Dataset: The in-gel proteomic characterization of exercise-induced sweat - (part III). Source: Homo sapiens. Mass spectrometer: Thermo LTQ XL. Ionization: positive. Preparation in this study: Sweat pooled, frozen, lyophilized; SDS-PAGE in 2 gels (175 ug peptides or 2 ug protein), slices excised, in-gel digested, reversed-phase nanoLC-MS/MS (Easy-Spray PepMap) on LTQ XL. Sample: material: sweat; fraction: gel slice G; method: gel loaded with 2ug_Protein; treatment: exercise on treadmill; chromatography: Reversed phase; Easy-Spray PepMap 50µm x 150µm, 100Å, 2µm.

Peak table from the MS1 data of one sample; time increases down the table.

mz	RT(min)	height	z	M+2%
948.818	10.77	2.7e4	-	-
1278.771	10.77	2.6e4	-	-
1316.769	10.77	2.5e4	-	-
790.900	10.77	2.3e4	-	-
1390.785	10.77	1.5e4	-	-
370.952	10.77	1.3e4	-	-
1080.866	10.77	1.1e4	-	-
1244.770	10.77	9.6e3	-	-
1001.864	10.90	4.2e4	1	78
965.846	10.90	3.8e4	-	-
678.870	10.90	3.7e4	-	-
1121.826	10.90	3.3e4	-	-
796.833	10.90	2.6e4	-	-
1255.807	10.90	2.5e4	-	-
1066.786	10.90	2.5e4	-	-
984.829	10.90	2.4e4	-	-
1020.891	10.90	1.6e4	-	-
957.785	10.90	1.5e4	-	-
1697.735	10.90	1.4e4	-	-
902.847	10.90	1.3e4	-	-
1874.671	10.90	1.2e4	-	-
1546.729	11.03	4.0e4	-	-
682.842	11.03	3.5e4	-	-
847.900	11.03	3.2e4	-	-
808.903	11.03	2.8e4	-	-
970.803	11.03	2.4e4	-	-
826.910	11.03	2.2e4	-	-
964.899	11.03	2.2e4	-	-
1216.809	11.03	2.2e4	-	-
1096.862	11.03	2.2e4	-	-
1239.771	11.03	2.1e4	-	-
1370.795	11.03	2.0e4	-	-
1558.802	11.03	2.0e4	-	-
1019.858	11.03	2.0e4	-	-
466.914	11.03	1.8e4	-	-
1333.767	11.03	1.5e4	-	-
580.957	11.03	1.4e4	-	-
361.024	11.03	1.3e4	-	-
1222.794	11.03	1.3e4	-	-
1672.797	11.03	1.1e4	-	-
604.883	11.03	1.0e4	-	-
1881.777	11.03	1.0e4	-	-
1389.785	11.16	4.2e4	-	-
1374.754	11.16	4.1e4	-	-
1506.732	11.16	4.1e4	-	-
1368.805	11.16	3.7e4	-	-
1036.885	11.16	3.5e4	-	-
1642.710	11.16	3.4e4	-	-
1199.787	11.16	3.4e4	-	-
1000.881	11.16	3.2e4	-	-
831.865	11.16	3.1e4	-	-
1427.785	11.16	3.0e4	-	-
1485.767	11.16	2.7e4	-	-
889.870	11.16	2.5e4	-	-
1740.689	11.16	2.2e4	-	-
1445.794	11.16	2.0e4	-	-
1080.812	11.16	1.9e4	-	-
1175.828	11.16	1.9e4	1	-
538.952	11.16	1.9e4	-	-
1256.789	11.16	1.7e4	-	-
1638.763	11.16	1.6e4	-	-
852.865	11.16	1.6e4	-	-
1636.788	11.16	1.5e4	-	-
1019.807	11.16	1.1e4	-	-
1061.837	11.29	3.3e4	-	-
1654.783	11.29	3.2e4	-	-
1639.756	11.29	3.1e4	-	-
1060.855	11.29	2.9e4	-	-
1409.790	11.29	2.7e4	-	-
1366.830	11.29	2.5e4	-	-
1450.748	11.29	2.5e4	-	-
1233.819	11.29	2.4e4	1	-
1359.887	11.29	2.1e4	-	-
1342.864	11.29	2.1e4	-	-
1218.789	11.29	2.1e4	-	-
1172.800	11.29	2.0e4	-	-
1811.729	11.29	2.0e4	-	-
1520.804	11.29	1.9e4	-	-
776.862	11.29	1.9e4	-	-
836.820	11.29	1.9e4	-	-
905.867	11.29	1.8e4	-	-
1220.772	11.29	1.7e4	-	-
1082.810	11.29	1.7e4	-	-
1005.834	11.29	1.7e4	-	-
846.916	11.29	1.6e4	-	-
1182.789	11.29	1.5e4	-	-
1586.725	11.29	1.4e4	-	-
1720.703	11.29	1.3e4	-	-
728.875	11.29	1.1e4	-	-
1315.779	11.29	1.1e4	-	-
718.858	11.29	1.0e4	-	-
1869.712	11.42	4.2e4	1	-
1768.776	11.42	4.0e4	-	-
1271.821	11.42	3.8e4	1	69
1072.905	11.42	3.8e4	-	-
988.811	11.42	3.8e4	-	-
1412.751	11.42	3.7e4	-	-
924.849	11.42	3.7e4	-	-
1341.877	11.42	3.6e4	-	-
1230.863	11.42	3.5e4	-	-
